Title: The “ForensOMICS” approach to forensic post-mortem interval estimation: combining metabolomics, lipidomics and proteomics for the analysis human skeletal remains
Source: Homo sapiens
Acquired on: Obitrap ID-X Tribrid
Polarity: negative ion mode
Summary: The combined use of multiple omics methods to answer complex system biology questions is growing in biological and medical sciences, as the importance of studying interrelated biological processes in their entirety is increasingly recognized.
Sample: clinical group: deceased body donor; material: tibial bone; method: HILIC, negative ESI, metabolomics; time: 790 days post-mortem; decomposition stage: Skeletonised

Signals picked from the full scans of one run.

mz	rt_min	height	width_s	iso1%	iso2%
687.380	1.92	3.1e4	6	-	-
358.073	1.92	3.1e4	5	-	-
613.329	1.92	2.7e4	4	-	-
473.206	1.92	2.4e4	3	-	-
572.393	1.93	8.6e4	8	-	-
639.403	1.93	7.1e4	7	-	-
651.407	1.93	6.7e4	5	36	-
681.093	1.93	6.1e4	8	-	-
550.355	1.93	3.9e4	5	-	-
406.269	1.93	2.5e4	6	-	-
697.067	1.93	2.2e4	5	-	-
756.448	1.94	5.3e4	9	-	-
594.362	1.94	2.8e4	6	-	-
531.321	1.95	1.0e5	5	31	-
447.062	1.95	8.7e4	11	-	-
495.201	1.95	8.1e4	6	30	-
534.360	1.95	8.0e4	4	-	-
372.141	1.95	6.7e4	6	-	-
538.388	1.95	5.3e4	4	49	-
486.319	1.95	4.9e4	3	-	-
541.407	1.95	4.9e4	5	-	-
450.925	1.95	3.6e4	5	-	-
433.010	1.95	3.4e4	13	-	-
564.370	1.95	3.3e4	4	-	-
412.121	1.95	2.9e4	5	-	-
389.075	1.95	2.6e4	5	-	-
481.363	1.95	2.5e4	4	-	-
580.399	1.95	2.5e4	5	-	-
471.274	1.95	2.2e4	3	-	-
745.397	1.96	8.8e4	7	32	-
527.326	1.96	7.8e4	4	36	-
812.420	1.96	7.0e4	6	57	-
433.216	1.96	6.5e4	12	-	-
766.431	1.96	6.3e4	6	39	-
402.136	1.96	5.2e4	6	-	-
553.330	1.96	4.7e4	6	-	-
554.330	1.96	4.4e4	10	-	-
356.146	1.96	4.0e4	5	-	-
515.325	1.96	3.7e4	4	-	-
514.388	1.96	3.1e4	3	-	-
608.409	1.96	3.0e4	5	-	-
557.310	1.96	2.7e4	6	-	-
712.459	1.96	2.4e4	5	-	-
625.258	1.96	2.3e4	3	-	-
545.336	1.97	1.2e5	5	40	-
548.376	1.97	1.1e5	5	43	-
748.432	1.97	1.1e5	4	58	23
598.355	1.97	6.1e4	5	-	-
715.433	1.97	5.0e4	6	-	-
827.464	1.97	4.2e4	8	-	-
517.221	1.97	3.3e4	7	-	-
397.115	1.97	2.7e4	5	-	-
713.386	1.97	2.5e4	5	-	-
405.088	1.97	2.3e4	6	-	-
540.404	1.98	1.1e5	5	-	-
952.704	1.98	6.2e4	5	-	-
373.201	1.98	6.1e4	8	-	-
543.160	1.98	4.5e4	6	-	-
571.350	1.98	4.2e4	6	-	-
497.217	1.98	3.9e4	6	-	-
625.446	1.98	3.8e4	3	-	-
559.347	1.98	3.8e4	9	-	-
456.342	1.98	3.1e4	8	-	-
507.029	1.98	3.1e4	13	-	-
381.203	1.98	3.0e4	9	-	-
362.142	1.98	2.9e4	5	-	-
559.134	1.98	2.9e4	3	-	-
665.391	1.98	2.5e4	4	-	-
427.283	1.98	2.5e4	8	-	-
623.474	1.98	2.3e4	6	-	-
387.285	1.99	1.1e5	5	-	-
475.173	1.99	9.4e4	5	28	-
691.417	1.99	7.5e4	6	-	-
529.338	1.99	5.7e4	5	-	-
364.157	1.99	5.6e4	6	-	-
591.464	1.99	5.6e4	6	42	-
723.155	1.99	5.2e4	5	-	-
647.431	1.99	4.3e4	3	-	-
570.340	1.99	4.0e4	6	-	-
491.147	1.99	3.9e4	6	-	-
617.475	1.99	3.6e4	6	-	-
739.129	1.99	3.2e4	2	-	-
421.028	1.99	2.9e4	6	-	-
671.142	1.99	2.5e4	3	-	-
775.168	1.99	2.4e4	3	-	-
524.249	1.99	2.3e4	6	-	-
587.181	2.00	9.5e4	8	-	-
655.168	2.00	7.2e4	5	-	-
627.500	2.00	3.5e4	11	-	-
582.414	2.00	3.4e4	6	-	-
603.154	2.00	3.4e4	6	-	-
640.197	2.00	3.2e4	6	-	-
485.067	2.00	2.9e4	4	-	-
583.418	2.00	2.9e4	3	-	-
751.574	2.00	2.7e4	5	-	-
805.452	2.00	2.4e4	3	-	-
625.370	2.00	2.4e4	3	-	-
422.111	2.00	2.3e4	5	-	-
439.283	2.01	7.6e4	11	-	-
729.433	2.01	5.1e4	5	-	-
423.160	2.01	4.7e4	6	-	-
455.336	2.01	3.1e4	8	-	-
703.424	2.01	3.0e4	5	-	-
514.331	2.01	2.5e4	3	-	-
776.463	2.02	8.6e4	5	-	-
417.209	2.02	5.2e4	6	-	-
785.558	2.02	4.8e4	5	61	-
613.503	2.02	4.2e4	6	-	-
395.315	2.02	3.1e4	11	-	-
755.464	2.02	2.8e4	6	-	-
984.696	2.02	2.7e4	4	-	-
606.360	2.02	2.7e4	4	-	-
459.147	2.02	2.6e4	5	-	-
837.482	2.02	2.4e4	6	-	-
569.476	2.02	2.3e4	3	-	-
521.081	2.03	5.3e4	5	41	-
739.450	2.03	4.7e4	6	-	-
497.026	2.03	4.3e4	8	-	-
658.531	2.03	2.9e4	12	-	-
559.331	2.03	2.8e4	5	-	-
475.154	2.03	2.3e4	6	-	-
629.516	2.03	1.2e5	13	44	-
556.435	2.03	1.2e5	5	45	-
726.388	2.03	6.9e4	8	-	-
571.287	2.03	6.8e4	6	36	-
585.097	2.03	5.9e4	4	42	-
743.602	2.03	5.5e4	16	-	-
593.475	2.03	5.1e4	11	-	-
626.386	2.03	4.9e4	5	-	-
687.477	2.03	4.6e4	8	61	-
813.592	2.03	4.3e4	4	-	-
525.377	2.03	3.9e4	5	-	-
479.206	2.03	3.3e4	6	-	-
465.054	2.03	3.3e4	5	-	-
445.083	2.03	3.2e4	7	-	-
509.099	2.03	2.9e4	4	-	-
415.269	2.03	2.8e4	7	-	-
446.162	2.03	2.7e4	7	-	-
585.367	2.03	2.7e4	4	-	-
608.291	2.03	2.4e4	10	-	-
781.456	2.04	1.1e5	7	-	-
425.256	2.04	9.9e4	5	-	-
513.328	2.04	9.0e4	5	-	-
673.578	2.04	8.9e4	12	-	-
365.144	2.04	8.4e4	5	27	-
598.445	2.04	6.9e4	5	49	-
625.467	2.04	6.3e4	6	-	-
526.355	2.04	5.4e4	14	-	-
463.289	2.04	4.2e4	13	-	-
627.462	2.04	4.1e4	8	-	-
777.465	2.04	3.9e4	9	-	-
576.323	2.04	3.4e4	4	-	-
606.417	2.04	3.2e4	5	-	-
445.147	2.04	2.7e4	11	-	-
510.983	2.04	2.5e4	5	-	-
596.999	2.05	1.1e5	5	-	-
619.405	2.05	6.2e4	5	46	-
483.272	2.05	5.6e4	7	-	-
600.397	2.05	4.6e4	13	-	-
397.167	2.05	3.5e4	13	-	-
770.493	2.05	3.4e4	4	-	-
658.332	2.05	3.3e4	5	-	-
510.305	2.05	3.2e4	12	-	-
615.351	2.05	3.1e4	6	-	-
645.509	2.05	3.0e4	12	-	-
688.387	2.05	2.7e4	11	-	-
400.172	2.05	2.7e4	8	-	-
411.252	2.05	2.6e4	7	-	-
469.282	2.06	4.6e4	6	-	-
610.391	2.06	3.2e4	4	-	-
487.306	2.06	3.1e4	14	-	-
1001.711	2.06	2.8e4	5	-	-
525.150	2.06	2.6e4	7	-	-
491.341	2.06	2.6e4	5	-	-
603.008	2.06	2.4e4	4	-	-
652.507	2.06	2.3e4	5	-	-
385.309	2.07	8.4e4	5	-	-
869.269	2.07	7.5e4	6	-	-
452.223	2.07	5.3e4	9	-	-
1027.712	2.07	5.3e4	7	-	-
1106.762	2.07	4.7e4	5	-	-
805.555	2.07	4.6e4	6	76	-
397.330	2.07	4.6e4	18	-	-
524.998	2.07	3.9e4	5	-	-
735.450	2.07	3.9e4	6	-	-
849.482	2.07	3.7e4	8	-	-
592.402	2.07	3.2e4	6	-	-
642.480	2.07	2.4e4	6	-	-
825.467	2.08	1.1e5	11	-	-
445.294	2.08	9.1e4	7	27	-
557.373	2.08	8.7e4	4	38	-
773.454	2.08	8.1e4	11	75	-
555.357	2.08	8.1e4	4	-	-
582.450	2.08	7.7e4	5	-	-
657.528	2.08	6.7e4	12	-	-
959.725	2.08	6.7e4	5	56	-
818.493	2.08	6.3e4	8	-	-
576.407	2.08	5.9e4	3	-	-
841.470	2.08	5.5e4	5	59	87
419.217	2.08	5.3e4	8	-	-
387.217	2.08	4.5e4	10	-	-
747.452	2.08	4.5e4	6	-	-
782.461	2.08	4.4e4	6	-	-
397.234	2.08	4.3e4	11	-	-
579.008	2.08	4.1e4	5	-	-
539.362	2.08	4.0e4	6	-	-
780.521	2.08	3.7e4	6	-	-
507.331	2.08	3.5e4	5	-	-
1095.702	2.08	3.5e4	4	81	-
757.425	2.08	3.3e4	7	-	-
513.308	2.08	3.2e4	4	-	-
659.562	2.08	3.1e4	10	-	-
608.427	2.08	2.3e4	4	-	-
499.232	2.08	2.2e4	7	-	-
683.475	2.09	1.1e5	7	51	-
430.167	2.09	1.1e5	5	26	-
527.342	2.09	1.1e5	5	34	-
504.223	2.09	9.8e4	12	-	-
590.423	2.09	9.6e4	5	43	-
763.435	2.09	9.2e4	9	72	47
785.443	2.09	9.0e4	5	57	-
417.299	2.09	8.9e4	5	29	-
642.004	2.09	8.7e4	5	-	-
679.463	2.09	8.3e4	7	40	65
1079.726	2.09	8.3e4	6	56	-
751.461	2.09	8.0e4	8	69	-
828.521	2.09	7.3e4	4	45	-
919.484	2.09	6.6e4	5	51	-
469.351	2.09	6.3e4	9	-	-
937.736	2.09	5.9e4	4	67	-
481.223	2.09	5.1e4	11	-	-
841.439	2.09	5.1e4	9	-	-
603.501	2.09	4.8e4	9	-	-
811.524	2.09	4.8e4	5	-	-
827.608	2.09	4.6e4	5	-	-
452.209	2.09	4.5e4	12	-	-
449.326	2.09	4.5e4	7	-	-
406.257	2.09	4.5e4	8	-	-
625.520	2.09	4.5e4	9	-	-
832.423	2.09	4.4e4	6	-	-
761.583	2.09	4.4e4	4	-	-
647.523	2.09	4.3e4	10	-	-
384.177	2.09	4.2e4	6	-	-
573.347	2.09	4.0e4	6	-	-
498.206	2.09	3.9e4	8	-	-
1085.682	2.09	3.9e4	6	86	-
588.407	2.09	3.7e4	5	-	-
701.555	2.09	3.7e4	14	-	-
373.190	2.09	3.6e4	8	-	-
384.274	2.09	3.4e4	9	-	-
803.475	2.09	3.4e4	4	-	-
748.621	2.09	3.2e4	12	-	-
941.736	2.09	3.1e4	6	-	-
894.459	2.09	2.9e4	10	-	-
520.196	2.09	2.8e4	13	-	-
428.152	2.09	2.8e4	8	-	-
1154.671	2.09	2.7e4	5	-	-
379.241	2.09	2.7e4	4	-	-
411.269	2.09	2.7e4	13	-	-
495.187	2.09	2.5e4	8	-	-
780.413	2.09	2.4e4	5	-	-
513.176	2.09	2.4e4	9	-	-
687.430	2.09	2.3e4	6	-	-
794.537	2.10	1.2e5	6	60	28
637.370	2.10	9.4e4	7	38	-
1105.758	2.10	9.1e4	5	-	-
889.474	2.10	7.4e4	6	48	-
912.657	2.10	7.4e4	11	65	-
1066.993	2.10	6.9e4	6	-	-
419.206	2.10	6.3e4	8	-	-
784.509	2.10	6.1e4	7	56	-
362.253	2.10	5.7e4	5	-	-
541.377	2.10	5.6e4	4	48	-
651.504	2.10	5.3e4	9	-	-
870.610	2.10	5.0e4	12	71	-
1028.719	2.10	4.9e4	7	-	-
590.339	2.10	4.4e4	5	-	-
1117.758	2.10	4.4e4	4	54	-
563.319	2.10	3.5e4	5	-	-
368.278	2.10	3.5e4	6	-	-
493.307	2.10	3.3e4	5	-	-
659.528	2.10	3.2e4	11	-	-
1063.702	2.10	2.9e4	7	-	-
483.367	2.10	2.8e4	10	-	-
798.572	2.10	2.6e4	9	-	-
1173.745	2.10	2.5e4	5	-	-
603.694	2.10	2.4e4	4	-	-
397.188	2.10	2.3e4	6	-	-
1075.746	2.11	1.1e5	5	94	-
893.508	2.11	1.0e5	6	55	-
758.451	2.11	8.2e4	4	47	-
1005.722	2.11	4.6e4	6	58	-
674.582	2.11	3.6e4	12	-	-
823.596	2.11	2.6e4	8	-	-
377.235	2.11	2.5e4	9	-	-
595.396	2.11	2.4e4	4	-	-
705.438	2.12	8.0e4	6	36	-
487.195	2.12	6.2e4	9	-	-
427.200	2.12	5.1e4	11	-	-
557.263	2.12	5.0e4	5	-	-
831.422	2.12	4.1e4	11	-	-
585.508	2.12	3.1e4	12	-	-
477.320	2.12	3.0e4	4	-	-
779.408	2.12	2.9e4	9	-	-
684.423	2.12	2.4e4	8	-	-
447.188	2.12	2.3e4	6	-	-
495.367	2.12	2.2e4	11	-	-
497.202	2.13	1.1e5	12	-	-
747.621	2.13	1.1e5	12	-	-
425.203	2.13	8.1e4	10	-	-
704.421	2.13	7.2e4	6	-	-
594.450	2.13	6.0e4	5	45	-
417.284	2.13	5.4e4	8	-	-
675.557	2.13	5.3e4	11	51	-
713.472	2.13	5.3e4	5	-	-
776.487	2.13	5.3e4	7	-	-
838.476	2.13	4.7e4	4	-	-
509.331	2.13	4.6e4	12	-	-
847.503	2.13	3.7e4	6	62	-
381.169	2.13	3.6e4	6	-	-
853.467	2.13	3.3e4	3	-	-
1147.713	2.13	3.2e4	3	-	-
375.189	2.13	2.5e4	8	-	-
353.268	2.13	2.5e4	15	-	-
817.493	2.14	6.3e4	5	-	-
893.454	2.14	5.7e4	4	-	-
433.294	2.14	5.4e4	8	-	-
826.470	2.14	5.2e4	11	-	-
430.219	2.14	4.7e4	11	-	-
819.448	2.14	4.1e4	9	62	-
697.428	2.14	3.7e4	6	-	-
481.352	2.15	1.1e5	5	35	-
723.466	2.15	8.2e4	9	60	-
509.176	2.15	7.5e4	12	40	-
415.316	2.15	6.8e4	4	23	-
441.188	2.15	5.2e4	9	-	-
493.191	2.15	4.2e4	12	-	-
887.437	2.15	3.1e4	7	-	-
625.540	2.15	2.4e4	2	-	-
639.194	2.16	8.2e4	5	30	-
477.357	2.16	7.7e4	9	34	-
565.189	2.16	7.3e4	14	29	-
707.181	2.16	5.8e4	5	-	-
577.163	2.16	4.6e4	11	-	-
935.261	2.16	3.2e4	4	-	-
786.483	2.16	3.0e4	3	-	-
899.411	2.16	2.6e4	4	-	-
909.427	2.16	2.6e4	4	-	-
433.101	2.16	2.5e4	5	-	-
383.185	2.16	2.5e4	4	-	-
371.315	2.16	2.4e4	6	-	-
616.985	2.17	9.5e4	6	19	-
662.991	2.17	6.4e4	5	-	-
659.115	2.17	4.9e4	6	-	-
655.168	2.17	4.4e4	6	-	-
536.197	2.17	4.0e4	12	-	-
660.116	2.17	3.4e4	6	-	-
714.473	2.17	3.4e4	8	-	-
700.484	2.17	3.0e4	6	-	-
723.155	2.17	2.9e4	5	-	-
661.117	2.17	2.9e4	5	-	-
355.284	2.18	7.1e4	16	-	-
651.472	2.18	5.6e4	5	-	-
633.177	2.18	4.9e4	14	-	-
359.196	2.18	3.7e4	6	-	-
456.183	2.18	3.6e4	6	-	-
645.150	2.18	3.6e4	5	-	-
416.336	2.18	3.1e4	6	-	-
479.282	2.18	3.0e4	9	-	-
769.151	2.18	2.6e4	5	-	-
561.178	2.18	2.6e4	7	-	-
610.975	2.18	2.5e4	6	-	-
370.077	2.18	2.3e4	5	-	-
421.297	2.19	6.8e4	48	40	-
701.164	2.19	3.7e4	6	-	-
775.168	2.19	3.1e4	5	-	-
713.138	2.19	2.4e4	5	-	-
456.251	2.19	2.3e4	16	-	-
447.310	2.20	7.1e4	7	37	-
400.907	2.20	3.7e4	18	-	-
352.284	2.20	3.1e4	9	-	-
583.118	2.20	2.8e4	5	-	-
794.978	2.20	2.5e4	5	-	-
707.390	2.20	2.3e4	6	-	-
649.011	2.21	2.6e4	5	-	-
535.383	2.22	3.0e4	36	-	-
462.878	2.22	2.6e4	24	-	-
717.419	2.22	2.5e4	4	-	-
669.399	2.22	2.4e4	5	-	-
786.981	2.22	2.4e4	3	-	-
354.029	2.22	2.2e4	13	-	-
394.294	2.23	1.0e5	5	28	-
465.320	2.23	6.6e4	10	-	-
468.895	2.23	5.0e4	16	-	-
395.242	2.23	5.0e4	5	-	-
375.165	2.23	3.2e4	5	-	-
666.982	2.23	2.9e4	6	-	-
357.299	2.23	2.9e4	10	-	-
624.991	2.23	2.3e4	4	-	-
831.395	2.23	2.3e4	3	-	-
